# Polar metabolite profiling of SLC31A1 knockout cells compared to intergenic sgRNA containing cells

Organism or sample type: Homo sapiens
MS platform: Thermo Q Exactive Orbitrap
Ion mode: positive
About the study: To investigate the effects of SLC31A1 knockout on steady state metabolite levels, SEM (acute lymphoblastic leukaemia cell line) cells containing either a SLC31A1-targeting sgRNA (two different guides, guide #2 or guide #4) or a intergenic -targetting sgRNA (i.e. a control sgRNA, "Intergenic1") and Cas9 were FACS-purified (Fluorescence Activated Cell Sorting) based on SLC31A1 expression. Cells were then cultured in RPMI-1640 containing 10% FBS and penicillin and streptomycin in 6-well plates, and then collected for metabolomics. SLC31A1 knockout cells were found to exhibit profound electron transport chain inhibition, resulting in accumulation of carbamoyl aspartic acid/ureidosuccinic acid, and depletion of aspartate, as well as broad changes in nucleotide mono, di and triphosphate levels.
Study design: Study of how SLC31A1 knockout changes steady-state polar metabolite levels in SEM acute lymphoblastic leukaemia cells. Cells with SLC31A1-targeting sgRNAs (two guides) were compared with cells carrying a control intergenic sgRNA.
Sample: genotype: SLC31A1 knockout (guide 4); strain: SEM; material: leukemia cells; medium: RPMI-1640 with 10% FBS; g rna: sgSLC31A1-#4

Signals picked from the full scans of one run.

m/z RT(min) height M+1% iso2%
382.134 7.21 3.1e5 - -
291.071 7.21 2.8e5 - -
285.060 7.21 2.4e5 - -
321.108 7.21 2.4e5 - -
257.149 7.21 2.3e5 - -
277.199 7.21 2.2e5 - -
272.087 7.23 9.0e5 - -
227.055 7.23 6.4e5 - -
256.092 7.23 4.7e5 - -
167.045 7.23 4.2e5 - -
212.106 7.23 4.1e5 - -
135.102 7.23 2.8e5 - -
442.097 7.23 2.6e5 - -
390.102 7.23 2.4e5 - -
242.102 7.23 2.3e5 - -
422.128 7.23 2.2e5 - -
216.050 7.25 6.2e5 - -
326.070 7.25 5.0e5 - -
204.159 7.25 3.1e5 - -
120.061 7.25 2.2e5 - -
215.066 7.27 2.1e6 - -
116.066 7.27 8.5e5 - -
222.086 7.27 7.1e5 - -
103.039 7.27 6.6e5 - -
260.113 7.29 1.5e6 15 -
117.068 7.29 9.1e5 - -
156.102 7.29 7.6e5 - -
109.040 7.29 5.8e5 - -
326.108 7.29 5.5e5 - -
260.053 7.29 3.8e5 - -
137.035 7.31 2.1e6 - -
244.093 7.31 3.4e5 - -
116.104 7.33 1.6e6 - -
390.139 7.33 2.5e5 - -
99.055 7.33 2.3e5 - -
73.065 7.33 2.2e5 - -
169.097 7.35 1.3e6 - -
155.010 7.35 3.4e5 - -
184.050 7.37 8.0e5 - -
247.166 7.37 4.3e5 - -
231.134 7.37 3.0e5 - -
778.513 7.37 2.4e5 - -
157.097 7.39 2.0e6 - -
327.158 7.39 5.9e5 - -
121.087 7.39 5.1e5 - -
161.056 7.39 3.4e5 - -
163.111 7.39 3.0e5 - -
124.089 7.39 2.8e5 - -
191.164 7.39 2.5e5 - -
117.068 7.41 1.9e6 - -
241.155 7.41 1.3e6 14 -
324.092 7.41 2.4e5 - -
378.139 7.41 2.3e5 - -
116.036 7.43 1.0e6 - -
158.092 7.43 7.5e5 - -
116.063 7.43 6.1e5 - -
288.119 7.44 2.3e6 14 -
120.044 7.44 1.9e6 - -
116.080 7.44 5.4e5 - -
148.039 7.44 4.1e5 - -
294.132 7.44 3.2e5 - -
124.089 7.44 2.7e5 - -
174.053 7.44 2.6e5 - -
129.066 7.46 2.1e6 - -
185.057 7.46 1.1e6 - -
161.071 7.46 9.0e5 - -
110.060 7.46 4.3e5 - -
116.083 7.46 4.2e5 - -
354.202 7.46 2.8e5 - -
116.076 7.48 2.3e6 17 -
88.076 7.48 2.2e6 - -
116.077 7.48 9.7e5 - -
230.186 7.48 9.7e5 - -
184.054 7.50 1.2e6 - -
80.013 7.50 2.2e5 - -
381.136 7.52 3.1e5 - -
146.165 7.52 2.8e5 - -
250.051 7.52 2.2e5 - -
211.071 7.54 9.5e5 - -
202.082 7.54 7.6e5 - -
189.123 7.54 5.3e5 - -
329.005 7.54 3.2e5 - -
248.089 7.54 2.9e5 - -
345.080 7.54 2.5e5 - -
335.144 7.54 2.4e5 - -
152.047 7.56 2.0e6 - -
269.113 7.56 1.9e6 14 -
139.087 7.56 1.8e6 - -
149.071 7.56 1.8e6 - -
294.054 7.56 1.5e6 - -
275.123 7.56 1.5e6 - -
171.149 7.56 1.4e6 - -
263.123 7.56 1.1e6 - -
249.108 7.56 8.6e5 - -
287.123 7.56 8.6e5 - -
95.024 7.56 8.6e5 - -
293.134 7.56 8.3e5 - -
199.108 7.56 7.3e5 - -
217.118 7.56 6.3e5 - -
166.097 7.56 5.9e5 - -
